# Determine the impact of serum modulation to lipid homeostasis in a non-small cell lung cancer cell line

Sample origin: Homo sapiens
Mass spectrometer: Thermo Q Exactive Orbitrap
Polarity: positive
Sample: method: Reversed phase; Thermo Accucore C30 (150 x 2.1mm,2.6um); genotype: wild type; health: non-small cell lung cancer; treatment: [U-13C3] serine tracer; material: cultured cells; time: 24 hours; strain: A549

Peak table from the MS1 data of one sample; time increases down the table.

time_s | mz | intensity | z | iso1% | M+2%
1208 | 668.595 | 2.5e5 | 1 | 52 | -
1208 | 850.634 | 1.9e5 | - | - | -
1208 | 766.655 | 9.8e4 | - | - | -
1208 | 796.584 | 9.5e4 | - | - | -
1208 | 784.667 | 5.9e5 | 1 | 63 | 88
1208 | 806.649 | 2.2e5 | 1 | 55 | 81
1208 | 605.512 | 1.9e5 | - | - | -
1208 | 565.519 | 1.0e5 | - | - | -
1208 | 837.238 | 8.5e4 | - | - | -
1209 | 852.640 | 2.3e5 | - | - | -
1209 | 1008.307 | 1.7e5 | - | - | -
1209 | 1352.350 | 1.5e5 | 1 | 110 | 106
1210 | 850.668 | 5.6e5 | 1 | 47 | -
1210 | 782.606 | 5.0e5 | 1 | 54 | 24
1210 | 775.605 | 3.7e5 | 1 | 76 | -
1210 | 672.592 | 2.6e5 | 1 | 62 | -
1210 | 812.661 | 2.1e5 | - | - | -
1210 | 1009.310 | 1.9e5 | 1 | 85 | 43
1210 | 655.565 | 1.5e5 | - | - | -
1210 | 890.660 | 1.2e5 | - | - | -
1210 | 467.446 | 1.1e5 | - | - | -
1210 | 359.028 | 8.8e4 | - | - | -
1210 | 851.252 | 8.5e4 | - | - | -
1210 | 1021.302 | 8.1e4 | - | - | -
1210 | 838.630 | 6.2e5 | 1 | 51 | -
1210 | 839.700 | 6.2e5 | 1 | 53 | 36
1210 | 505.509 | 4.3e5 | - | - | -
1210 | 864.646 | 3.3e5 | 1 | 65 | -
1210 | 484.472 | 1.7e5 | - | - | -
1210 | 343.295 | 1.7e5 | - | - | -
1210 | 780.781 | 1.2e5 | - | - | -
1210 | 762.636 | 1.2e5 | - | - | -
1211 | 892.679 | 4.7e5 | - | - | -
1211 | 677.548 | 1.3e5 | - | - | -
1211 | 494.529 | 1.1e5 | - | - | -
1211 | 888.444 | 9.8e4 | - | - | -
1211 | 394.197 | 9.7e4 | - | - | -
1212 | 811.658 | 5.3e5 | - | - | -
1212 | 819.686 | 1.0e5 | - | - | -
1212 | 808.624 | 9.6e4 | - | - | -
1213 | 812.616 | 2.4e5 | - | - | -
1213 | 841.746 | 1.3e5 | 2 | 115 | -
1213 | 867.610 | 9.9e4 | - | - | -
1214 | 620.598 | 1.7e5 | - | - | -
1215 | 824.617 | 1.9e5 | 1 | 68 | 91
1215 | 870.685 | 1.8e5 | - | - | -
1215 | 726.624 | 1.7e5 | 1 | 44 | -
1215 | 489.478 | 1.3e5 | - | - | -
1215 | 621.601 | 1.2e5 | - | - | -
1215 | 602.588 | 8.5e4 | - | - | -
1216 | 652.588 | 2.5e5 | 1 | 41 | -
1216 | 669.543 | 1.2e5 | - | - | -
1216 | 690.603 | 8.2e4 | - | - | -
1217 | 591.534 | 1.1e5 | - | - | -
1217 | 812.698 | 9.5e4 | - | - | -
1217 | 271.115 | 9.2e4 | - | - | -
1217 | 626.573 | 6.7e5 | 1 | 38 | -
1217 | 630.598 | 3.4e5 | - | - | -
1217 | 605.512 | 2.2e5 | 1 | 39 | -
1217 | 1250.127 | 2.0e5 | 1 | 70 | -
1217 | 810.683 | 1.1e5 | - | - | -
1217 | 640.551 | 1.0e5 | - | - | -
1217 | 657.543 | 1.0e5 | - | - | -
1217 | 867.667 | 8.7e4 | - | - | -
1218 | 652.533 | 6.1e5 | 1 | 35 | -
1218 | 600.557 | 4.8e5 | 1 | 39 | -
1218 | 614.577 | 2.0e5 | - | - | -
1218 | 565.520 | 1.2e5 | - | - | -
1218 | 796.666 | 1.0e5 | - | - | -
1218 | 770.651 | 9.0e4 | 1 | 65 | -
1218 | 774.602 | 1.6e5 | - | - | -
1218 | 635.552 | 1.6e5 | - | - | -
1218 | 632.531 | 1.2e5 | - | - | -
1219 | 894.695 | 2.9e5 | 1 | 64 | -
1219 | 520.396 | 8.1e4 | - | - | -
1220 | 990.744 | 1.5e5 | 1 | 66 | -
1220 | 670.577 | 1.3e5 | 1 | 50 | -
1220 | 776.786 | 1.2e5 | - | - | -
1220 | 628.551 | 2.8e5 | - | - | -
1221 | 920.312 | 2.1e5 | - | - | -
1221 | 839.689 | 4.0e5 | 1 | 40 | -
1221 | 921.312 | 2.0e5 | 1 | 66 | 43
1222 | 740.640 | 4.5e5 | 1 | 41 | -
1222 | 634.614 | 1.9e5 | 1 | 38 | -
1222 | 786.682 | 1.0e5 | - | - | -
1222 | 838.686 | 2.4e5 | - | - | -
1224 | 736.755 | 2.0e5 | 1 | 54 | -
1224 | 767.660 | 1.0e5 | - | - | -
1224 | 792.672 | 8.7e4 | - | - | -
1224 | 685.436 | 1.0e5 | - | - | -
1225 | 766.656 | 1.6e5 | - | - | -
1225 | 878.254 | 1.1e5 | 2 | 151 | -
1226 | 384.193 | 8.8e4 | - | - | -
1226 | 648.593 | 8.5e4 | - | - | -
1227 | 615.580 | 4.6e5 | 1 | 44 | 15
1227 | 788.653 | 1.1e5 | - | - | -
1227 | 329.157 | 1.1e5 | - | - | -
1227 | 383.400 | 9.4e4 | - | - | -
1227 | 716.618 | 9.1e4 | - | - | -
1227 | 638.656 | 4.0e5 | 1 | 44 | -
1227 | 830.709 | 2.2e5 | - | - | -
1227 | 310.310 | 1.7e5 | - | - | -
1227 | 1083.329 | 1.4e5 | 1 | 86 | 52
1227 | 610.625 | 1.1e5 | - | - | -
1227 | 690.603 | 9.0e4 | - | - | -
1228 | 558.489 | 2.5e5 | 1 | 32 | -
1228 | 1082.327 | 1.1e5 | - | - | -
1228 | 369.352 | 1.8e5 | - | - | -
1228 | 812.670 | 9.6e4 | - | - | -
1229 | 677.548 | 3.3e5 | 1 | 46 | -
1229 | 664.587 | 2.2e5 | 1 | 49 | -
1229 | 655.566 | 2.1e5 | 1 | 42 | -
1229 | 798.683 | 1.7e5 | 1 | 49 | 83
1229 | 831.667 | 8.4e4 | - | - | -
1230 | 758.606 | 6.6e5 | - | - | -
1230 | 669.543 | 9.4e4 | - | - | -
1230 | 820.664 | 8.6e4 | - | - | -
1230 | 365.106 | 8.4e4 | - | - | -
1230 | 601.517 | 3.4e5 | 1 | 36 | -
1230 | 622.577 | 1.5e5 | 1 | 41 | -
1230 | 647.459 | 1.3e5 | - | - | -
1230 | 627.533 | 9.0e4 | - | - | -
1231 | 596.562 | 4.3e5 | 1 | 36 | -
1231 | 706.744 | 2.8e5 | 1 | 49 | -
1231 | 575.501 | 1.9e5 | 1 | 41 | -
1231 | 689.718 | 1.0e5 | 1 | 62 | -
1231 | 646.577 | 6.5e5 | 1 | 41 | -
1231 | 759.610 | 3.3e5 | - | - | -
1231 | 651.532 | 3.1e5 | 1 | 47 | -
1231 | 361.274 | 2.7e5 | 1 | 23 | -
1231 | 570.545 | 1.5e5 | 1 | 42 | -
1231 | 784.622 | 1.1e5 | - | - | -
1231 | 854.708 | 1.0e5 | - | - | -
1232 | 780.588 | 1.2e5 | 1 | 52 | -
1232 | 477.464 | 1.0e5 | - | - | -
1233 | 759.687 | 9.0e4 | - | - | -
1235 | 825.674 | 8.4e4 | - | - | -
1236 | 671.559 | 4.5e5 | 1 | 46 | -
1236 | 367.321 | 3.6e5 | 1 | 25 | -
1236 | 619.507 | 1.1e5 | - | - | -
1237 | 624.592 | 1.7e5 | 1 | 39 | -
1237 | 823.666 | 1.7e5 | 1 | 49 | -
1237 | 915.265 | 1.6e5 | - | - | -
1237 | 664.624 | 1.3e5 | - | - | -
1237 | 784.666 | 4.2e5 | 1 | 50 | -
1237 | 626.608 | 3.6e5 | 1 | 42 | -
1237 | 631.566 | 1.9e5 | - | - | -
1237 | 607.567 | 1.2e5 | - | - | -
1237 | 634.613 | 1.0e5 | - | - | -
1237 | 586.337 | 8.7e4 | - | - | -
1237 | 572.307 | 8.5e4 | - | - | -
1237 | 250.038 | 8.3e4 | - | - | -
1237 | 530.312 | 8.1e4 | - | - | -
1238 | 915.765 | 2.9e5 | 2 | 136 | -
1238 | 1158.059 | 1.7e5 | 1 | 78 | -
1238 | 1153.103 | 1.3e5 | 1 | 79 | -
1238 | 760.622 | 1.1e5 | 1 | 63 | -
1238 | 1174.053 | 6.5e5 | 1 | 84 | 33
1238 | 804.694 | 4.9e5 | 1 | 22 | -
1238 | 1242.079 | 3.3e5 | 1 | 96 | 44
1238 | 1195.114 | 3.1e5 | 1 | 87 | 48
1238 | 597.545 | 2.8e5 | 1 | 38 | -
1238 | 1132.043 | 2.7e5 | 1 | 82 | -
1238 | 593.491 | 2.7e5 | 1 | 43 | -
1238 | 1127.086 | 2.6e5 | 1 | 54 | -
1238 | 856.679 | 2.3e5 | 1 | 62 | -
1238 | 1226.084 | 1.3e5 | 1 | 83 | -
1238 | 827.672 | 1.2e5 | - | - | -
1238 | 1268.095 | 1.2e5 | 1 | 78 | -
1238 | 439.378 | 1.0e5 | - | - | -
1238 | 726.625 | 9.6e4 | - | - | -
1238 | 754.654 | 8.7e4 | - | - | -
1239 | 1200.069 | 4.9e5 | 1 | 77 | 34
1239 | 1169.098 | 4.3e5 | 1 | 86 | 34
1239 | 1216.065 | 3.5e5 | 1 | 85 | 42
1239 | 661.517 | 3.3e5 | 1 | 43 | -
1239 | 1211.108 | 2.6e5 | 1 | 70 | -
1239 | 994.329 | 2.1e5 | - | - | -
1239 | 1237.124 | 2.0e5 | 1 | 109 | 57
1239 | 623.560 | 2.0e5 | - | - | -
1239 | 677.485 | 1.0e5 | - | - | -
1239 | 632.570 | 1.0e5 | - | - | -
1239 | 972.249 | 8.9e4 | - | - | -
1239 | 635.501 | 6.0e5 | 1 | 39 | -
1239 | 1232.180 | 2.2e5 | 1 | 66 | -
1240 | 668.619 | 6.7e5 | 1 | 48 | -
1240 | 656.582 | 6.4e5 | 1 | 48 | -
1240 | 800.653 | 6.3e5 | 1 | 37 | -
1240 | 537.572 | 3.1e5 | 1 | 37 | -
1240 | 577.565 | 2.7e5 | 1 | 43 | -
1240 | 995.330 | 2.4e5 | 1 | 70 | 43
1240 | 1300.208 | 1.4e5 | 1 | 81 | -
1240 | 482.954 | 1.2e5 | - | - | -
1240 | 882.695 | 9.8e4 | - | - | -
1240 | 271.312 | 9.2e4 | - | - | -
1240 | 1252.207 | 8.1e4 | - | - | -
1241 | 700.730 | 2.4e5 | 1 | 50 | -
1241 | 1274.191 | 2.4e5 | 1 | 92 | 36
1241 | 676.648 | 2.1e5 | - | - | -
1241 | 619.651 | 1.9e5 | - | - | -
